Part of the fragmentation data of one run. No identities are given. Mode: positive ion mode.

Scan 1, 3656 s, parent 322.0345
m/z 303.040 / 11; 304.024 / 100; 322.034 / 57

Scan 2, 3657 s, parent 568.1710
m/z 343.307 / 38; 350.066 / 35; 351.070 / 37; 368.077 / 69; 369.080 / 78; 453.344 / 40; 506.106 / 50; 524.117 / 100; 551.009 / 52; 551.165 / 57

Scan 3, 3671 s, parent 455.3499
m/z 209.165 / 24; 210.168 / 22; 226.191 / 8; 227.195 / 7; 336.228 / 8; 337.232 / 22; 418.326 / 8; 436.336 / 92; 437.339 / 9; 455.349 / 100

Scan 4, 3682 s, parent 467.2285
m/z 336.228 / 6; 337.212 / 15; 354.239 / 18; 449.312 / 100; 449.348 / 7; 450.296 / 3

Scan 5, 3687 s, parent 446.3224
m/z 233.139 / 18; 347.849 / 12; 383.206 / 16; 401.175 / 100; 414.079 / 9; 428.040 / 67; 428.243 / 10; 429.049 / 47; 429.269 / 14; 430.089 / 21

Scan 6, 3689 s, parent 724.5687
m/z 505.103 / 9; 506.107 / 29; 523.114 / 36; 524.118 / 100; 616.174 / 9; 650.909 / 5; 679.412 / 52; 706.203 / 8; 706.454 / 8; 707.010 / 6

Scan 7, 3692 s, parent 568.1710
m/z 343.307 / 56; 350.066 / 52; 351.070 / 34; 368.076 / 90; 369.080 / 100; 453.343 / 60; 506.106 / 44; 524.116 / 85; 551.166 / 78; 568.175 / 42

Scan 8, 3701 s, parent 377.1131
m/z 321.051 / 11; 331.071 / 18; 349.082 / 100; 377.113 / 69

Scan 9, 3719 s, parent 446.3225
m/z 233.138 / 15; 253.101 / 11; 347.849 / 12; 383.204 / 10; 401.175 / 100; 414.080 / 10; 428.040 / 28; 428.097 / 10; 429.067 / 17; 429.269 / 9

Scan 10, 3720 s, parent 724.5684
m/z 505.102 / 8; 506.107 / 34; 523.114 / 43; 524.117 / 100; 616.168 / 9; 650.907 / 8; 679.411 / 57; 683.218 / 6; 706.202 / 7; 706.456 / 6

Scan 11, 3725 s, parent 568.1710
m/z 343.307 / 66; 350.066 / 45; 351.069 / 39; 368.076 / 82; 369.080 / 100; 453.343 / 68; 460.919 / 45; 506.105 / 47; 524.117 / 70; 551.164 / 78

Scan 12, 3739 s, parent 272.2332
m/z 128.143 / 11; 153.078 / 23; 167.094 / 40; 193.097 / 16; 216.973 / 11; 229.981 / 45; 231.997 / 30; 245.028 / 52; 246.012 / 100; 255.170 / 13

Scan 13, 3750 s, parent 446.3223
m/z 233.138 / 15; 345.148 / 13; 347.849 / 32; 383.205 / 17; 401.175 / 100; 414.079 / 21; 428.041 / 19; 428.096 / 15; 429.070 / 40; 430.089 / 43

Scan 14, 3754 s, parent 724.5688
m/z 453.337 / 12; 506.106 / 25; 523.116 / 35; 524.120 / 100; 616.169 / 13; 650.905 / 18; 679.414 / 42; 699.638 / 8; 706.021 / 9; 706.462 / 21

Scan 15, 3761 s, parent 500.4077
m/z 337.213 / 7; 369.237 / 6; 377.114 / 15; 455.086 / 100; 472.094 / 6; 481.985 / 6; 482.104 / 9; 482.300 / 15; 482.325 / 29; 482.373 / 10

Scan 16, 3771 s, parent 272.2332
m/z 128.143 / 12; 153.079 / 22; 167.094 / 40; 193.097 / 16; 216.973 / 11; 229.981 / 45; 231.997 / 27; 245.028 / 49; 246.012 / 100; 255.170 / 12

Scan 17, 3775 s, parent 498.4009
m/z 337.211 / 31; 354.239 / 12; 355.221 / 10; 382.233 / 19; 391.744 / 15; 454.347 / 30; 480.986 / 12; 481.103 / 18; 481.169 / 13; 481.301 / 100

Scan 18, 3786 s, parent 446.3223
m/z 174.149 / 26; 347.850 / 19; 383.206 / 17; 401.174 / 100; 414.080 / 38; 428.041 / 29; 428.096 / 23; 429.069 / 24; 429.270 / 19; 430.089 / 33

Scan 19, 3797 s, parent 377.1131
m/z 321.051 / 12; 331.071 / 19; 349.082 / 100; 377.113 / 84

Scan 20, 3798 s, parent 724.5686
m/z 505.103 / 18; 506.105 / 24; 523.113 / 50; 524.117 / 100; 678.504 / 8; 679.410 / 61; 689.077 / 11; 701.406 / 8; 706.210 / 8; 706.454 / 24

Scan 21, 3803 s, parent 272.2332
m/z 128.143 / 14; 153.078 / 23; 167.094 / 40; 216.973 / 12; 228.002 / 11; 229.981 / 46; 231.997 / 26; 245.028 / 49; 246.012 / 100; 255.170 / 11

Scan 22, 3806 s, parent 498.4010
m/z 337.213 / 20; 354.238 / 11; 382.232 / 21; 391.742 / 10; 454.346 / 31; 455.325 / 11; 463.290 / 16; 480.985 / 12; 481.103 / 23; 481.302 / 100

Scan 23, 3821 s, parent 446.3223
m/z 347.849 / 22; 383.205 / 15; 391.142 / 14; 401.175 / 100; 414.078 / 19; 428.041 / 30; 428.096 / 26; 429.068 / 27; 429.270 / 15; 430.089 / 28

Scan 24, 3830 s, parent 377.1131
m/z 321.051 / 12; 331.071 / 19; 349.082 / 100; 377.113 / 89

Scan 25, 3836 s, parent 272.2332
m/z 128.143 / 11; 153.078 / 23; 167.094 / 44; 193.097 / 12; 228.002 / 12; 229.981 / 39; 231.997 / 28; 245.028 / 48; 246.012 / 100; 255.170 / 11

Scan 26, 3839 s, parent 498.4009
m/z 336.219 / 5; 337.212 / 14; 354.239 / 7; 355.222 / 6; 382.233 / 14; 445.281 / 8; 454.346 / 9; 455.321 / 11; 463.291 / 20; 481.301 / 100

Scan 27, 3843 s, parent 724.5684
m/z 505.103 / 18; 506.105 / 32; 523.112 / 54; 524.116 / 100; 616.171 / 13; 679.410 / 48; 689.082 / 10; 706.107 / 9; 706.206 / 7; 706.455 / 10

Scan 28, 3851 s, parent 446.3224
m/z 233.138 / 13; 353.189 / 26; 391.144 / 28; 401.175 / 100; 418.056 / 15; 428.040 / 36; 428.095 / 20; 429.071 / 44; 429.269 / 19; 430.089 / 62

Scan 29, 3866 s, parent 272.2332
m/z 128.143 / 10; 153.078 / 22; 167.094 / 41; 193.097 / 12; 216.973 / 11; 228.002 / 11; 229.981 / 42; 231.997 / 24; 245.028 / 46; 246.012 / 100

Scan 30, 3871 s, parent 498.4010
m/z 337.211 / 28; 355.222 / 13; 382.233 / 22; 391.744 / 15; 454.171 / 12; 454.346 / 40; 463.291 / 11; 480.984 / 19; 481.103 / 18; 481.302 / 100

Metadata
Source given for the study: environmental samples
Mass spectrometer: LTQ Orbitrap Velos Pro
Study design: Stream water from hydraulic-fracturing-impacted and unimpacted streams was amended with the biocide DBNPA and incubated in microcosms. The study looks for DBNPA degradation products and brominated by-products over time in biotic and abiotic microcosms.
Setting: Alex Branch stream
Material: stream water
Health: hydraulic fracturing impacted
Treatment: DBNPA biocide
Time: day 0
Microcosm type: biotic
Project: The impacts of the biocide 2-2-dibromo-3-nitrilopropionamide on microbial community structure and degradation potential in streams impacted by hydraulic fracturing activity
